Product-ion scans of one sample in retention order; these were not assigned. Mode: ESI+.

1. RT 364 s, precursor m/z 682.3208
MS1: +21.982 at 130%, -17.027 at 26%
strong (>30%): 180.0092 373.1846 373.2036 449.1571 577.2610 620.0077 680.1732

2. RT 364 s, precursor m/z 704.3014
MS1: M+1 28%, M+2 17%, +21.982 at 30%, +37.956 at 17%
strong (>30%): 704.3040
medium (5-30%): 599.2706

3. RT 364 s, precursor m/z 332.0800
strong (>30%): 128.9506 191.0385
medium (5-30%): 141.9887 164.0235 182.0493 191.0598

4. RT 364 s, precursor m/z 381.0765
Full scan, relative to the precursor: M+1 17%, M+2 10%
strong (>30%): 132.0002 164.0217 164.0397 182.0189 240.0234 240.0430 308.0569 308.0791 337.0912

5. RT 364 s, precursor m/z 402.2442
strong (>30%): 111.0408 164.0325 225.1649 236.0321 282.0878 385.2189

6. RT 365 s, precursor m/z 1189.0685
strong (>30%): 1129.0431 1157.9863 1159.0864

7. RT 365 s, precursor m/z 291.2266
strong (>30%): 146.1157
medium (5-30%): 60.0763 87.0452 120.0062 150.0074 164.0308
weak (<5%): 62.9817 128.9522 144.9258

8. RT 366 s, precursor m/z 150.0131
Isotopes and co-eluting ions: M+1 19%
strong (>30%): 56.0477 61.0112 62.9851

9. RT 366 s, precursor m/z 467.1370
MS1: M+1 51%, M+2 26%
strong (>30%): 467.1370
medium (5-30%): 126.0470 287.0779
weak (<5%): 203.0520 335.0872 449.1394

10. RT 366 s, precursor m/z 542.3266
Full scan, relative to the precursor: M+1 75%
strong (>30%): 542.3224
medium (5-30%): 100.0722 150.0074 164.0326 210.0047 212.0992 214.0541 218.1545 308.1508 325.1834 379.2027 396.2239 401.0975 428.2847 524.3188

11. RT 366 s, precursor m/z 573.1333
strong (>30%): 164.0250 291.0648 432.0931 446.1208 573.1350
medium (5-30%): 150.0036 210.0104 291.0337 305.0499 305.0597 305.0769 405.0774 446.1476 454.0957 542.7534

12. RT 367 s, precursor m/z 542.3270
strong (>30%): 396.2119 524.3177 524.3531 525.2931 542.3279
medium (5-30%): 100.0677 109.0256 164.0232 210.0084 212.1090 218.1458 307.1667 325.1777 325.1980 379.2047 401.0966 428.2751 524.2759 524.3338

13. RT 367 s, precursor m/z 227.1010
strong (>30%): 55.0505 62.9782 69.0682 83.0692 84.0738 110.0699

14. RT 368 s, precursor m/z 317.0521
strong (>30%): 98.9841 119.9967

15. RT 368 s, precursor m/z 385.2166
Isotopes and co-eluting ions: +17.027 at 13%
strong (>30%): 70.0644 112.0841 114.0519 115.0822 116.0642 175.1088 211.1197 242.1679 255.1407 270.1676 288.1737
medium (5-30%): 60.0545 72.0771 86.0554 86.0945 125.0642 126.0546 130.0939 157.1060 158.0903 158.0974 175.1311 186.0179 195.1093 213.1213 272.1623 288.1427 326.1719

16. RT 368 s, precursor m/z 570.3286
strong (>30%): 570.3363
medium (5-30%): 89.0638 133.0791 371.2295 561.7575
weak (<5%): 254.1249 271.1339 327.1751 365.0096 371.2511 399.0197 506.2071 553.2801 553.3066 561.7375 561.7742 562.2739

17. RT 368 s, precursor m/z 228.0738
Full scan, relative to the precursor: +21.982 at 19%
strong (>30%): 40.9624 59.0546 96.0534 109.0726 111.0732 124.0808 127.9550 169.0499

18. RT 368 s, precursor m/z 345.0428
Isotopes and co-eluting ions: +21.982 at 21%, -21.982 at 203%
strong (>30%): 345.0423
medium (5-30%): 70.0621 84.0493 84.0609 112.0870 115.0822 130.0971 139.0983 141.9819 157.0972 158.0903 158.0992 168.0739 172.1112 173.0952 175.1107 175.1237 194.0077 197.0968 213.0967 215.1179 225.9793 229.1207 243.9907 274.1852 301.0357 309.0315 327.0074

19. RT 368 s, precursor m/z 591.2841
strong (>30%): 591.2814
medium (5-30%): 165.9836 210.0125 249.0719 365.1411 365.1653 428.2141 450.1518 464.0616 464.1646 504.2046 589.4343

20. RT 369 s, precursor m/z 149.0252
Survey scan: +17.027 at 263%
strong (>30%): 65.0062 90.0467 121.0351

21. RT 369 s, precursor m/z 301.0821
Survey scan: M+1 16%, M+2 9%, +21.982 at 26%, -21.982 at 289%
strong (>30%): 151.0970 152.0225 152.0346 152.0693 170.0345 172.0359 172.0469 256.0598 265.0578 283.0823

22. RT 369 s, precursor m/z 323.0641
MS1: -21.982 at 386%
strong (>30%): 158.0146 174.0007 174.0137 174.9938 194.0158 194.0354 262.0488 278.0266 278.0406 287.0421

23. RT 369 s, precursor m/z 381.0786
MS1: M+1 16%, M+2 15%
strong (>30%): 165.9892 167.9958 168.0085 180.0092 182.0151 182.0284 212.0971 212.1094 242.0895 291.0797 365.0959 381.0820

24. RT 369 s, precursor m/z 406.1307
strong (>30%): 406.1252
medium (5-30%): 203.0579 244.0766 388.1120
weak (<5%): 124.0294 143.0254 148.0346 185.0439 203.1139 208.0542 210.0637 210.0800 226.0599 226.0768 245.0523 245.0699 275.0681 286.0905 305.0896 346.0981 346.1137

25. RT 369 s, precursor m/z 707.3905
strong (>30%): 707.3802
medium (5-30%): 406.1025 406.1139 673.2461

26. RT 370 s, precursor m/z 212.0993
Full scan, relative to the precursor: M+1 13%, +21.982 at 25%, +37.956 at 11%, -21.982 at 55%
strong (>30%): 83.0604 84.0816 95.0549 96.0742 124.0826 167.0754

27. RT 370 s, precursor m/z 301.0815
strong (>30%): 70.0610 70.0680 84.0791 124.0810 136.0919 152.0346 169.1013 170.0419 172.0414 217.1427 238.0355 256.0598 283.0681

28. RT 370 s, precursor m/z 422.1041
strong (>30%): 105.1131 187.9994 221.0176 222.0215 281.0880 317.0399 317.0574 321.0685 404.0831 404.0945

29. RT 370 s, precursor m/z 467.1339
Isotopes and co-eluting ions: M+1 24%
strong (>30%): 467.1338
medium (5-30%): 104.1056 221.0259 280.0900 287.0659
weak (<5%): 164.0397 203.0479 210.0209 286.1832 335.0973 335.1256 449.0945 449.1362

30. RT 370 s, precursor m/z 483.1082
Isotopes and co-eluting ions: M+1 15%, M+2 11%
strong (>30%): 483.1068
medium (5-30%): 104.1056 221.0113 236.9938 237.0024 280.0829 296.0611 467.1216
weak (<5%): 86.0920 236.9873 280.1111 315.1686 467.1581

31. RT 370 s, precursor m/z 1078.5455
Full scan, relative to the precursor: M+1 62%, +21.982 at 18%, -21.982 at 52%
strong (>30%): 1075.1796 1075.2073 1075.2257 1075.2810

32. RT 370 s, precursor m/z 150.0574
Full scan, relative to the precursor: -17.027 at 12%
strong (>30%): 62.9839 69.0333
medium (5-30%): 56.0519 86.0425

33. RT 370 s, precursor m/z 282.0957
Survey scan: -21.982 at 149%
strong (>30%): 86.1012 104.1057 106.1154 223.0067 223.0340
medium (5-30%): 84.0417 105.1117 136.0198 148.9816 222.0069 222.0278

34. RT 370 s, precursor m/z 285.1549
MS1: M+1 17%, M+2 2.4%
strong (>30%): 136.0870 153.1108
medium (5-30%): 109.0728
weak (<5%): 81.0315 84.0533 85.0223 86.0960 92.0459 107.0584 110.0686 119.0582 124.0810 125.0047 133.0469 134.0668 135.0840 146.0648 148.0808 151.0884 159.0745 176.0830 177.1044 178.0932 186.0891 195.1096 231.1163 232.1001 267.0772

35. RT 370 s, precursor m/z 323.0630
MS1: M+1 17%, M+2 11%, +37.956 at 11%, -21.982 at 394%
strong (>30%): 174.0026 194.0158 278.0454
medium (5-30%): 136.0837 194.0393 278.0571

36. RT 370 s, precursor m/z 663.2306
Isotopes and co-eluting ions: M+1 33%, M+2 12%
strong (>30%): 280.0853
medium (5-30%): 104.1042 221.0135 296.0588
weak (<5%): 279.2370 280.1300 296.0927 508.0971 627.1277

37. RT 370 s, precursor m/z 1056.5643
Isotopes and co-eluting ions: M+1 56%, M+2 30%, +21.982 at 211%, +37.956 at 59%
strong (>30%): 1056.5540
weak (<5%): 258.0945 258.1147 280.0971 296.0588 623.3399 710.4035 781.4143 799.4293 799.4650 862.4385 862.4756 880.4291 880.4792 880.5000 967.4644 967.5125 967.5562 1053.1903 1053.2769

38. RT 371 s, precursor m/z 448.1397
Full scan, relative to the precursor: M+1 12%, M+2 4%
strong (>30%): 280.0877
medium (5-30%): 104.1013 106.0488 198.9697 220.9529 221.0135 281.1658

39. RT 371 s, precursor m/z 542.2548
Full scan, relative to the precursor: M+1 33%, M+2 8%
strong (>30%): 104.1042 258.1012 280.0877
medium (5-30%): 86.0934 221.0135 258.1396 280.1206 285.1003 537.1674 537.2163

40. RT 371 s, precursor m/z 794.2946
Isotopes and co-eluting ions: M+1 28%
strong (>30%): 537.1935 794.3042
medium (5-30%): 104.1057 280.0924
weak (<5%): 272.1256 361.2158

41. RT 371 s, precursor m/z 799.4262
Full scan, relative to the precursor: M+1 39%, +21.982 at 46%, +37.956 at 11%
strong (>30%): 453.2405 524.2801 537.1902 537.2065 623.3188 623.3399 794.2963 794.3200
medium (5-30%): 104.1057 280.0806 280.0971 354.1651 425.2365 453.2585 524.3090 541.1907 623.4066 710.3323 710.3473 710.3773 710.4222 710.4409 796.9282 796.9757

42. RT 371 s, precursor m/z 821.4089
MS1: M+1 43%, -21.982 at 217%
strong (>30%): 821.4068
medium (5-30%): 803.2719
weak (<5%): 280.0759 280.0947 296.0588 538.2101 546.1743 799.4094 799.4451 803.2441 803.3038 803.3277 803.3436 818.8232 818.8916

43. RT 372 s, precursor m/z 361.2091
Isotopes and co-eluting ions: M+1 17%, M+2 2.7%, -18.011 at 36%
strong (>30%): 104.1071
weak (<5%): 60.0796

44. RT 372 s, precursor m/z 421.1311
strong (>30%): 104.1071 221.0240 280.0973
medium (5-30%): 198.9778
weak (<5%): 86.0921 164.0308 198.9639 279.2231

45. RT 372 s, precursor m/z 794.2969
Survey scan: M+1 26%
strong (>30%): 537.1938 794.2968
medium (5-30%): 280.0926
weak (<5%): 104.1086 272.1258 361.2080

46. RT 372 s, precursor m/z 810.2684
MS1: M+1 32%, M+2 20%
strong (>30%): 296.0662 553.1656
medium (5-30%): 537.2036 794.3007 794.3245
weak (<5%): 104.1100 236.9875 280.0902 361.2026 551.4517 794.2611

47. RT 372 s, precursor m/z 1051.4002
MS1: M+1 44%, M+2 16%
strong (>30%): 794.2928 1051.4039
weak (<5%): 104.1100 296.0614 537.1710 553.1491 791.8472 794.3918 1048.0713 1048.0940 1048.1395

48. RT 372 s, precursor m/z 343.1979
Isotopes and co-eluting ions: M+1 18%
strong (>30%): 86.0947
medium (5-30%): 71.0703
weak (<5%): 56.0488 104.1057

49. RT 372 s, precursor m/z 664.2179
strong (>30%): 280.0949 407.1145 537.2036 664.2238
medium (5-30%): 104.1086 207.2040 207.2161 221.0178 361.2053 456.0483 456.0813 456.1053 535.1796 545.1373 545.1734 545.1964 559.1439

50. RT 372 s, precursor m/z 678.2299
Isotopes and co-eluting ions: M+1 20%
strong (>30%): 104.1000 104.1100 280.0831 280.1137 421.1204 456.0513 537.1612 537.2133 678.2292
medium (5-30%): 198.9718 361.2320 421.1636 421.2097 456.1053 535.5308 562.1918

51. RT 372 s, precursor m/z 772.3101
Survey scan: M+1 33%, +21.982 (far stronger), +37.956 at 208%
strong (>30%): 515.2110
medium (5-30%): 258.1081
weak (<5%): 104.1057 361.1946 361.2080 361.2107 361.2213 361.2374 513.6174 537.1710 772.3203

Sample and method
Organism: Homo sapiens
Instrument: ABI Sciex 6600 TripleTOF
Genotype: wild type
Material: Cultured cells
Strain: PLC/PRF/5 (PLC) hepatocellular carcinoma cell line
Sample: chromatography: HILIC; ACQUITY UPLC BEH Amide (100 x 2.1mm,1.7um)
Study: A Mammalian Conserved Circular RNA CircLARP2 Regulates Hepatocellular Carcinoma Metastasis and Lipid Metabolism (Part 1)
